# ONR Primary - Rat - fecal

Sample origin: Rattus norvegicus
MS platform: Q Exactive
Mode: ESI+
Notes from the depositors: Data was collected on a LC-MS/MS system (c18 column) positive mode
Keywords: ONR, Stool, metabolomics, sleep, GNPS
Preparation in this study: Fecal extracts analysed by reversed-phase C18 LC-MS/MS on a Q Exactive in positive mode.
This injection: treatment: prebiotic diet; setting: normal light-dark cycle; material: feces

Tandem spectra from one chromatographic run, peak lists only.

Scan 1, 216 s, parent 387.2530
HIGH: 351.231, 369.242, 387.257
MID: 81.070, 93.070, 95.085, 97.065, 105.070, 131.085, 143.085, 145.101, 157.102, 159.117, 171.116, 185.132, 195.117, 197.132, 209.134, 223.149, 333.221
LOW: 55.055, 66.099, 69.070, 79.054, 101.060, 107.086, 121.101, 123.080, 127.076, 175.112, 181.101, 183.117, 202.084, 211.148, 251.178, 275.887

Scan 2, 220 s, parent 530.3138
HIGH: 124.043
MID: 206.084, 317.228, 335.236, 353.248, 458.271
LOW: 95.086, 145.101, 157.102, 159.118, 169.102, 173.133, 199.012, 207.089, 209.135, 211.151, 227.143, 249.164, 253.157, 261.163, 266.050, 293.229, 328.719, 336.239, 382.413, 476.283, 512.307, 530.321

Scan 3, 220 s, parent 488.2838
HIGH: 196.108
MID: 178.098
LOW: 110.071, 180.102, 184.108, 197.112, 345.147

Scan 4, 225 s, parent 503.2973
HIGH: 503.293
MID: 333.182
LOW: 86.097, 89.060, 91.911, 107.086, 209.104, 343.926, 358.847, 465.658, 485.288

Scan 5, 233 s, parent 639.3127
HIGH: 212.066, 224.066, 345.155
MID: 389.145, 470.239, 514.229, 639.317
LOW: 95.077, 140.069, 207.952, 224.045, 225.070, 269.981, 275.853, 295.851, 337.147, 346.160, 390.150, 395.254, 515.229, 582.247

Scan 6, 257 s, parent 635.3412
HIGH: 331.163
MID: 148.074, 202.084, 204.063, 206.079, 327.169
LOW: 140.069, 332.168

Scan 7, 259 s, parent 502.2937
HIGH: 502.296
MID: 438.298
LOW: 56.938, 107.086, 122.058, 271.166, 439.301

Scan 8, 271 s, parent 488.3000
HIGH: 488.302
MID: 80.948, 81.070, 95.086, 109.101, 159.117, 447.238, 465.252
LOW: 107.085, 109.124, 139.113, 347.242

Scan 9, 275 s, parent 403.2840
HIGH: 367.265, 385.275, 403.287
MID: 81.070, 95.086, 107.086, 119.086, 133.101, 145.101, 147.116, 159.117, 327.233, 345.242, 349.255
LOW: 93.070, 109.101, 121.101, 125.096, 135.117, 137.097, 157.102, 171.117, 173.133, 177.127, 185.132, 199.149, 209.134, 227.144, 235.169, 261.186, 331.241, 363.254, 367.227, 368.270, 385.233, 386.278

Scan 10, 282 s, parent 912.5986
HIGH: 431.276, 504.311
MID: 432.280, 503.300, 505.314
LOW: 179.194, 189.189, 270.834, 472.025, 502.296

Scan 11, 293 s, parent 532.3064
HIGH: 532.301
MID: 463.238, 481.245
LOW: 182.113, 196.851, 246.928, 464.235

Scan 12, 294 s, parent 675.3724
HIGH: 258.110, 383.195
MID: 148.073, 190.084, 202.084, 315.168
LOW: 158.093, 196.901, 283.301, 327.169, 363.799, 384.196, 443.697, 492.246, 617.332

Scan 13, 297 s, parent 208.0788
HIGH: 84.960
MID: 102.970, 125.986, 143.997, 208.080
LOW: 120.981, 147.117, 149.060, 162.007

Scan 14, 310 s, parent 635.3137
HIGH: 349.144
MID: 224.060, 331.136, 343.141, 350.148, 367.154, 510.228
LOW: 164.047, 180.102, 242.070, 254.070, 372.162, 385.143, 456.217, 635.318

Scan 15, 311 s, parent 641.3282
HIGH: 224.066, 337.150
MID: 212.066, 315.168
LOW: 225.070, 338.153, 349.150, 641.330

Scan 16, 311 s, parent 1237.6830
HIGH: 202.084, 224.066, 315.167, 337.149
MID: 148.074, 212.067, 327.169
LOW: 96.023, 97.037, 196.162, 319.663, 428.893, 532.082, 641.337, 742.228, 867.209, 877.918, 1016.024

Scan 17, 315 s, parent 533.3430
HIGH: 533.344
LOW: 265.842, 355.246, 401.333

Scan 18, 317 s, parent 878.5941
HIGH: 413.266, 488.317
MID: 414.273, 489.319
LOW: 91.912, 488.386, 732.319

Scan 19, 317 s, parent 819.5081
HIGH: 447.242
MID: 429.232, 448.245
LOW: 430.235, 470.259, 515.059, 621.843, 640.067, 819.509

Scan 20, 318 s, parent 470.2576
HIGH: 447.242
MID: 80.948, 429.231, 448.245
LOW: 75.027, 77.022, 81.070, 86.097, 107.085, 121.102, 132.102, 133.102, 430.236

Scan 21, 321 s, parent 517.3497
HIGH: 517.354
MID: 413.239, 431.248
LOW: 63.913, 71.960, 202.169, 213.050, 225.091, 320.921, 449.255, 483.351, 493.332

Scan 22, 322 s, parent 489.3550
HIGH: 489.357
MID: 75.027, 109.101
LOW: 65.069, 67.055, 107.086, 112.839, 149.097, 296.728, 325.338, 447.202

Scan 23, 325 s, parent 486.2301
HIGH: 445.203
MID: 463.216
LOW: 90.962, 91.913, 95.085, 96.922, 107.085, 123.081, 387.162, 446.207, 449.923

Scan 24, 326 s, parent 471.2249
HIGH: 80.948, 435.248
MID: 436.250, 447.241
LOW: 85.065, 93.070, 95.086, 107.086, 109.101, 121.101, 413.266, 429.232, 430.234, 448.245, 465.252, 466.257

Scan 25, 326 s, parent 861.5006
HIGH: 435.248
MID: 80.948, 471.226
LOW: 81.067, 91.914, 255.755, 413.268, 436.253, 471.308, 695.514, 710.910, 827.224

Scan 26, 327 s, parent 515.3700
HIGH: 515.377
MID: 447.241, 465.253
LOW: 189.215, 353.384, 363.250, 474.197

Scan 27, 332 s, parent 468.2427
HIGH: 427.215, 445.226
MID: 80.948, 184.074, 433.233, 446.229
LOW: 75.027, 77.022, 91.913, 97.910, 294.237, 319.008, 375.076

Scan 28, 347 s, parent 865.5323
HIGH: 80.948
MID: 437.263, 473.241
LOW: 82.945, 91.911, 438.267, 474.243, 475.237

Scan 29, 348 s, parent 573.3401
HIGH: 202.084, 315.168
MID: 146.058, 148.073, 327.168
LOW: 184.075, 203.087, 281.162, 316.171, 573.341

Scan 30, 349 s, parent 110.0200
HIGH: 87.004
MID: 77.999
LOW: 67.055, 72.938, 81.070, 86.007, 88.004, 90.948, 96.009
